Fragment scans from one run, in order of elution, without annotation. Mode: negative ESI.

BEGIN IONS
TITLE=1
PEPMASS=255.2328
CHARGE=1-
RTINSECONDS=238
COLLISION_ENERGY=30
255.1616 1
255.2007 4
255.2328 100
255.2869 1
255.3034 1
END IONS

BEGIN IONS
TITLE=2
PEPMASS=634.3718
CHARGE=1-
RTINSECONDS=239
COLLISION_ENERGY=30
89.0546 37
95.9243 38
109.0660 100
113.0611 35
153.0560 73
171.0666 43
201.0329 41
269.2494 42
283.2643 93
618.2242 37
634.3670 78
END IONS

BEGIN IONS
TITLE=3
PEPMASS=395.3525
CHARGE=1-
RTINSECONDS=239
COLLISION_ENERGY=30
55.2164 94
64.8018 97
100.6794 100
101.6903 100
107.2498 96
157.3416 86
END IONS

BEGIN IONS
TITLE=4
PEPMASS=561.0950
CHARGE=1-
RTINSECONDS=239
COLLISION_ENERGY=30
353.0331 33
398.3922 20
501.0709 100
519.0930 20
END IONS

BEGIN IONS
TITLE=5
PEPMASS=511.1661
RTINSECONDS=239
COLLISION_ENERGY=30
59.0137 18
126.8526 13
129.9634 14
427.0784 29
451.3831 14
495.1393 100
END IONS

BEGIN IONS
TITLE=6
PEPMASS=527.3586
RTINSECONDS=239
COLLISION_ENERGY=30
59.0139 100
176.1758 61
191.1294 70
326.8850 60
389.4726 55
END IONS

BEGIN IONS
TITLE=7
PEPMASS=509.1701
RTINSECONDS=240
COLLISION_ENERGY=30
59.0137 10
154.9283 7
214.0025 6
283.2654 12
293.0702 13
425.0756 46
491.4115 9
493.1384 100
494.1435 7
509.1715 18
END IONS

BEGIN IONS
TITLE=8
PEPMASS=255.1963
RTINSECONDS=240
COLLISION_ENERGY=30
255.1631 1
255.2009 4
255.2328 100
END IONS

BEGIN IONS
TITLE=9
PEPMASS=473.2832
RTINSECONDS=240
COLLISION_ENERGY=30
59.0138 26
127.0410 7
449.8346 7
473.2821 100
END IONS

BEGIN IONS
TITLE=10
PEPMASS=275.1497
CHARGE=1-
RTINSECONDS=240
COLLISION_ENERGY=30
59.0139 72
66.0035 24
70.0832 25
87.0088 33
140.9747 29
143.0706 34
275.1518 100
END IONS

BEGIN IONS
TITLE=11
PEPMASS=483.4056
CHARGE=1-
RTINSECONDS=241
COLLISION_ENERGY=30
58.7238 43
59.0138 100
69.6624 37
135.6142 40
245.5725 35
379.1952 37
483.4027 46
END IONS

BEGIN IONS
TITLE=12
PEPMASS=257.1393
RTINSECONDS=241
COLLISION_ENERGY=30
57.0347 24
87.0088 51
153.0918 22
167.8750 23
196.1431 22
236.9800 23
257.1414 100
END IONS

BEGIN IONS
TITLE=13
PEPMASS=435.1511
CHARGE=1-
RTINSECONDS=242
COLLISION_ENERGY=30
59.0141 10
255.2323 9
353.6532 4
435.1516 100
END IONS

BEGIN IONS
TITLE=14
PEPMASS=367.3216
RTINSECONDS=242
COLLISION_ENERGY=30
54.9866 12
132.0151 12
367.3260 100
END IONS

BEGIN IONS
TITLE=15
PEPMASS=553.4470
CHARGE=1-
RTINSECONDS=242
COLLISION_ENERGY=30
61.9884 66
66.0776 52
118.8697 51
322.7451 50
553.4526 100
END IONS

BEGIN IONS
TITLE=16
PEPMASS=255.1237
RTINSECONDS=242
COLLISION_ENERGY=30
255.1611 1
255.2008 4
255.2328 100
255.3013 1
END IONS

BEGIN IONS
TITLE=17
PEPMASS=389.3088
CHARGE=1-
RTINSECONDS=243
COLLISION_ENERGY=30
59.0138 100
74.9842 5
87.0086 6
220.1460 4
END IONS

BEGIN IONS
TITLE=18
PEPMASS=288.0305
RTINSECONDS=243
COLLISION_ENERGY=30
59.0138 100
185.9638 4
203.9735 10
227.9727 12
228.9816 4
END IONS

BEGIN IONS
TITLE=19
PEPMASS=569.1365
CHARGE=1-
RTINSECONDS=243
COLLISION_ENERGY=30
96.0231 10
104.1007 9
180.0349 14
353.0376 34
569.1381 100
END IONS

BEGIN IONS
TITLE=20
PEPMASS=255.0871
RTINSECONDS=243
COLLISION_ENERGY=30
254.2207 1
255.1627 1
255.2006 4
255.2327 100
END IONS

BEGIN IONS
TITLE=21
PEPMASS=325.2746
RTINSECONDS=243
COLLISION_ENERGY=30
59.0137 15
106.1235 16
108.9950 15
296.9414 18
325.2775 100
END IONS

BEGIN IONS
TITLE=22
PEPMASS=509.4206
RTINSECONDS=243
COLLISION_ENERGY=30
59.0141 8
95.8856 6
290.7274 7
493.1409 18
509.4229 100
END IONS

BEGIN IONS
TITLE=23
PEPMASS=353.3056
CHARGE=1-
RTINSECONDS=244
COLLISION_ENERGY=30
60.5262 12
62.5631 11
78.5483 12
103.1273 12
106.5581 12
130.0659 11
150.2826 15
184.6320 12
353.3095 100
END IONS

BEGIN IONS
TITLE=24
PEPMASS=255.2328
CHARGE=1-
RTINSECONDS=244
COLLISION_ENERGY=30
255.1614 1
255.2005 4
255.2328 100
255.2878 1
255.3032 1
END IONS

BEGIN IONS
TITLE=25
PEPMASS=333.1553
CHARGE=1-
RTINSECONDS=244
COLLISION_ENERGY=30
59.0139 100
73.1082 32
87.0090 61
87.0791 30
113.0607 54
286.7972 33
333.1530 63
END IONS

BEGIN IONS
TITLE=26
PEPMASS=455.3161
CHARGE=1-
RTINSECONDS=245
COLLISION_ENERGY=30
59.0139 25
223.1352 22
255.9787 13
411.3276 36
421.3680 39
437.3641 40
455.3148 100
END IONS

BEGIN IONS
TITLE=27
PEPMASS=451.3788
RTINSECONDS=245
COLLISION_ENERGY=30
61.9882 10
104.7153 8
200.5953 9
209.3818 11
288.4615 10
296.8626 8
451.3833 100
END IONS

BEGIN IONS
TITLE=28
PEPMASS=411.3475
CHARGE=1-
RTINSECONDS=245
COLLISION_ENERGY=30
57.0347 7
59.0138 13
112.0277 7
250.2266 7
394.4380 8
411.3505 100
END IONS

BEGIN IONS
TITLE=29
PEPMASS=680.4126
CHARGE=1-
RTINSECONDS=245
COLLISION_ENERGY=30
109.0661 100
115.0401 70
145.1368 41
148.0529 41
201.2164 36
269.2481 80
283.2653 62
361.7020 47
392.8783 43
END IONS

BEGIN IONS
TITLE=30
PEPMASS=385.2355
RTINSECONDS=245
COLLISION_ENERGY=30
59.0139 30
83.0694 7
204.8905 7
303.2328 100
END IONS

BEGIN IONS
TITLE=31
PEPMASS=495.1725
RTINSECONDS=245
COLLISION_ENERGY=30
59.0140 13
61.9885 16
226.7590 13
435.1502 100
477.3910 11
END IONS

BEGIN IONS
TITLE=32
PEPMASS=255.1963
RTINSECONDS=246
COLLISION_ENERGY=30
255.1627 1
255.2003 4
255.2328 100
END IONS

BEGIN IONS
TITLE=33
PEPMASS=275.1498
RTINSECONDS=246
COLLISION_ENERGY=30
59.0138 87
73.0292 50
87.0085 60
99.0770 47
101.0018 36
275.1477 100
END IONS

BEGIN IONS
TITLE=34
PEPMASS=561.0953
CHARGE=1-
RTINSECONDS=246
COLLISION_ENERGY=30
61.9884 100
79.9892 81
83.8651 95
180.0600 98
261.9138 70
371.4530 88
520.2910 79
END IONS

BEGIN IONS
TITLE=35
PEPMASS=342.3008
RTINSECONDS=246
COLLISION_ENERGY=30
55.0697 56
59.0138 100
112.9857 74
245.1452 64
END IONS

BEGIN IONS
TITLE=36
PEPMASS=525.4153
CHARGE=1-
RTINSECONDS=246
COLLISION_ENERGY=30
59.0139 100
61.9883 62
77.9697 39
465.4348 59
END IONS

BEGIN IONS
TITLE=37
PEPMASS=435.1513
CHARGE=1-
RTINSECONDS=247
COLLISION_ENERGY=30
59.0139 8
99.0453 5
119.9252 4
151.8620 4
161.0552 4
223.0634 4
255.2331 11
373.7607 5
435.1517 100
END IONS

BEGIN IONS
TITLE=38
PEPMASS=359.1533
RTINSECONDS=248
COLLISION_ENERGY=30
59.0138 70
87.0086 12
217.8230 8
359.1538 100
END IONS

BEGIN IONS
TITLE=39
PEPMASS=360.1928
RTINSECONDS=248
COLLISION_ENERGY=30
59.0138 100
181.8537 61
END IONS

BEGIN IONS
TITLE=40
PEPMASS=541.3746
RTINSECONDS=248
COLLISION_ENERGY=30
59.0138 51
61.9884 48
69.0326 42
113.0606 44
131.0711 40
174.8592 37
199.1707 100
268.8020 42
301.0266 37
439.2053 37
END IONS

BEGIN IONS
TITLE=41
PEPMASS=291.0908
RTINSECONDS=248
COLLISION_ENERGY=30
59.0139 100
61.9884 69
85.9758 47
121.8739 45
171.1385 53
291.0915 78
END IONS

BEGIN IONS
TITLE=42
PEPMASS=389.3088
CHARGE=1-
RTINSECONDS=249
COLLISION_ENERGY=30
59.0138 100
59.2494 4
64.4605 4
87.0088 5
293.3102 4
END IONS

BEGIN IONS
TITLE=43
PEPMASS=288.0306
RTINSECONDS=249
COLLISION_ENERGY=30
59.0138 100
83.9784 2
137.9734 3
185.9622 7
203.9724 13
227.9734 17
259.7500 2
END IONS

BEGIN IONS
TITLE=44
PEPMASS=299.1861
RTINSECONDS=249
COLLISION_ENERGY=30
59.0139 100
87.0089 31
125.0612 37
217.0038 85
282.9943 47
299.1898 81
END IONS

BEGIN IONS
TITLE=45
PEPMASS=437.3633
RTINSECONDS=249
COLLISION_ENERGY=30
54.0615 18
59.0139 26
61.9884 44
78.9621 25
94.1149 18
326.9536 19
437.3689 100
END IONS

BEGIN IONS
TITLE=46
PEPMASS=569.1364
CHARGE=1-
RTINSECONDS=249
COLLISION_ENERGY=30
153.0560 8
186.2386 7
284.9740 15
353.0377 54
389.8751 7
421.0987 17
553.0992 8
569.1379 100
END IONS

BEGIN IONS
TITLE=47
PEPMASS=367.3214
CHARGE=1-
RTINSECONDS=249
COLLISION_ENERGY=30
239.2561 67
276.9717 64
306.0260 69
323.2567 100
END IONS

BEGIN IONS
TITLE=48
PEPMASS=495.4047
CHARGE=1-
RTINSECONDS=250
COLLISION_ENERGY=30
59.0140 48
61.9884 44
186.8689 27
435.1528 100
495.4084 91
END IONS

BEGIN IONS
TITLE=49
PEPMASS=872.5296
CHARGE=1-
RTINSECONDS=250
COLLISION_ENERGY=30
120.9813 74
218.0625 66
260.9218 75
267.2335 100
491.7550 89
798.4939 91
END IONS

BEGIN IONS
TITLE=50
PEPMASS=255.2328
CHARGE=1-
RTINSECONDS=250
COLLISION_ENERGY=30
255.1617 1
255.2005 4
255.2328 100
255.3040 1
END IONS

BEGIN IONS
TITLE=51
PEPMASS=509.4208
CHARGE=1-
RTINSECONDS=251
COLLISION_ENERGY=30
61.9882 8
87.0088 7
229.0442 7
256.1016 8
330.1203 8
337.8940 7
371.0434 7
371.1100 7
425.0787 12
491.4110 13
493.1404 22
509.4228 100
END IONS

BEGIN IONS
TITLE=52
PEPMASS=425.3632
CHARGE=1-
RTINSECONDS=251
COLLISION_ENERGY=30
217.9743 21
251.8884 21
303.8284 21
425.3683 100
END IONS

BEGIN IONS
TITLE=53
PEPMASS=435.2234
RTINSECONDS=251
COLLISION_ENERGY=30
59.0139 96
61.9881 47
73.0296 38
117.1592 43
223.2840 32
240.9088 37
255.2331 100
257.7315 36
311.0042 35
END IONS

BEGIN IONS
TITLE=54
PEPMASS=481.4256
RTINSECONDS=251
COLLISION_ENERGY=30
61.9884 14
69.0123 10
283.2660 35
284.2674 100
463.4233 11
481.4317 71
END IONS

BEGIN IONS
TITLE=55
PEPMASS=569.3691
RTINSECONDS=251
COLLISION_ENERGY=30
61.9883 16
153.0569 16
159.9348 10
284.9741 20
353.0365 100
354.0392 13
421.1013 22
553.1049 18
END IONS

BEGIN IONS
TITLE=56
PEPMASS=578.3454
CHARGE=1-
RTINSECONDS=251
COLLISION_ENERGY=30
115.0401 100
283.2640 37
411.0951 23
493.9875 26
END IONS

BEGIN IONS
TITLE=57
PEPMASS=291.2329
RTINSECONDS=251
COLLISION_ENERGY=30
50.2377 42
53.5287 42
59.0139 100
61.9883 64
63.1330 47
291.2347 64
END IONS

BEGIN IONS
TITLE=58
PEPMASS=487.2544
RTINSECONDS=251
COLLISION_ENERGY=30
59.0139 100
59.2308 30
69.6903 28
75.3695 28
85.8895 28
86.7293 29
114.1893 27
114.4172 32
123.4196 25
129.3022 26
138.2755 31
163.4808 32
172.1553 29
180.5428 26
END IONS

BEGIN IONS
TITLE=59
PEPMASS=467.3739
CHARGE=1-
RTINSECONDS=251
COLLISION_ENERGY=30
208.1721 20
238.8329 20
265.8982 22
467.3722 100
END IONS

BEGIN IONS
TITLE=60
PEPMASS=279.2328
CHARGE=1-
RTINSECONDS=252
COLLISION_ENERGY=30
279.1533 1
279.1686 1
279.2330 100
279.2968 1
279.3134 1
END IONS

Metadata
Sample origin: Caenorhabditis elegans
Acquired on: Thermo Orbitrap ID-X Tribrid
Preparation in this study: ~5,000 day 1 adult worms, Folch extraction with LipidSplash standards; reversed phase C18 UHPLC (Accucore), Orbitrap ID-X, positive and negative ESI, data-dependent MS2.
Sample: medium: NGM plates with OP50, 51 mM NaCl; material: whole worms (day 1 adults); method: negative mode lipidomics, C18; time: day 1 adult; genotype: osm-8(dr170) mutant
Title: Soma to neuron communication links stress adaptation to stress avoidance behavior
